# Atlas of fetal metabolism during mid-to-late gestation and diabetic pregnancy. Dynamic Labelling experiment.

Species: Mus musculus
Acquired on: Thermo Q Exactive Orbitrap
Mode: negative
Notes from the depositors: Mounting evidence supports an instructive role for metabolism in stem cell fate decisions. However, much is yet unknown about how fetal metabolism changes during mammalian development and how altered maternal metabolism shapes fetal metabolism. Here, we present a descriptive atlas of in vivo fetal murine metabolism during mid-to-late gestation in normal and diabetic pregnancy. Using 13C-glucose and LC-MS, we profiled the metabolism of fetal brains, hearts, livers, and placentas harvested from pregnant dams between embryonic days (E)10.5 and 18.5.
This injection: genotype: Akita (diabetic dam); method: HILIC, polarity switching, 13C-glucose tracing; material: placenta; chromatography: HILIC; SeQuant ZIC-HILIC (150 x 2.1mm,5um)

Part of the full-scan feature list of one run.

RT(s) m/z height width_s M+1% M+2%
717 194.9386 5.1e4 441 - -
717 377.9815 3.9e4 153 - -
717 380.8611 2.6e4 150 - -
717 319.8980 1.9e4 455 - -
717 194.9139 1.9e4 34 - -
717 232.9750 1.4e4 20 - -
717 131.0699 1.3e4 163 - -
717 244.8738 1.2e4 37 - -
717 281.9016 1.2e4 115 - -
717 138.9090 1.1e4 30 - -
717 116.0784 1.1e4 112 - -
717 322.8840 1.0e4 41 - -
717 180.9248 9.7e3 37 - -
721 280.9020 6.0e4 537 - -
721 220.9350 5.2e4 573 - -
721 268.9236 5.1e4 153 - -
721 288.9080 1.7e4 65 - -
721 321.8941 1.4e4 147 - -
721 176.9279 1.4e4 126 - -
721 222.9257 1.1e4 27 - -
721 226.1076 9.8e3 17 - -
724 210.9304 2.8e4 58 - -
724 523.9374 1.3e4 31 - -
724 286.8894 1.2e4 37 - -
724 221.0807 1.1e4 212 - -
728 258.9201 7.9e4 716 - -
728 208.9334 6.8e4 58 - -
728 286.9111 3.6e4 61 - -
728 507.1788 1.9e4 21 - -
728 529.1604 1.2e4 14 - -
728 417.1783 1.0e4 30 - -
728 239.0586 1.0e4 96 - -
728 185.0450 8.0e3 31 - -
731 485.1969 1.5e5 21 23 -
731 259.9198 1.5e4 375 - -
731 165.0768 1.3e4 143 - -
731 407.1007 1.0e4 14 - -
731 229.9342 9.9e3 72 - -
731 313.9300 9.8e3 41 - -
731 145.9821 9.7e3 154 - -
731 246.0563 9.7e3 41 - -
734 345.1266 5.0e4 24 - -
734 367.1084 2.5e4 21 - -
734 187.1188 2.1e4 17 - -
734 166.0457 1.2e4 58 - -
738 159.1124 2.1e5 17 - -
738 199.1051 1.7e4 14 - -
738 216.9207 9.5e3 82 - -
738 392.8333 9.4e3 14 - -
742 254.9807 2.8e4 14 - -
742 476.8182 2.2e4 116 - -
742 217.0715 1.5e4 17 - -
742 359.8902 1.2e4 123 - -
742 299.9123 1.0e4 58 - -
742 175.0236 9.8e3 24 - -
742 274.9241 9.6e3 78 - -
742 316.8804 9.5e3 37 - -
745 96.9868 1.5e4 432 - -
745 269.9282 7.7e3 24 - -
748 188.9380 1.6e5 429 - -
748 334.8950 1.1e5 170 - -
748 156.9537 4.2e4 150 - -
748 417.9741 2.4e4 140 - -
748 361.0028 1.1e4 99 - -
748 442.8333 1.0e4 85 - -
748 222.9256 9.5e3 24 - -
748 227.1641 9.4e3 51 - -
752 293.8902 1.4e4 85 - -
752 393.9553 1.3e4 106 - -
752 188.0564 1.1e4 61 - -
752 262.9185 1.1e4 78 - -
752 213.1484 8.0e3 54 - -
755 364.0250 1.4e5 17 - -
755 386.0068 1.1e5 17 - -
755 520.8098 1.4e4 116 - -
755 388.8902 1.3e4 13 - -
755 154.0495 1.2e4 84 - -
755 253.0852 1.0e4 20 - -
758 216.0502 1.2e5 17 - -
758 172.0603 6.4e4 17 - -
758 407.9886 5.6e4 14 - -
758 146.0444 3.5e4 23 - -
758 276.9311 3.0e4 422 - -
758 178.9326 2.3e4 435 - -
758 196.0607 1.3e4 30 - -
758 330.9207 1.0e4 51 - -
758 242.1027 8.3e3 30 - -
762 279.9057 1.6e4 458 - -
762 276.9003 1.4e4 109 - -
762 200.0926 1.1e4 50 - -
762 234.9437 9.5e3 34 - -
762 142.0396 9.5e3 27 - -
762 163.1115 8.2e3 31 - -
765 298.9125 4.8e4 556 - -
768 174.9533 1.3e5 378 - -
768 156.9503 2.3e4 345 - -
768 172.9488 1.4e4 275 - -
768 294.8872 9.9e3 27 - -
768 150.0005 8.8e3 37 - -
772 173.9561 1.9e5 394 14 -
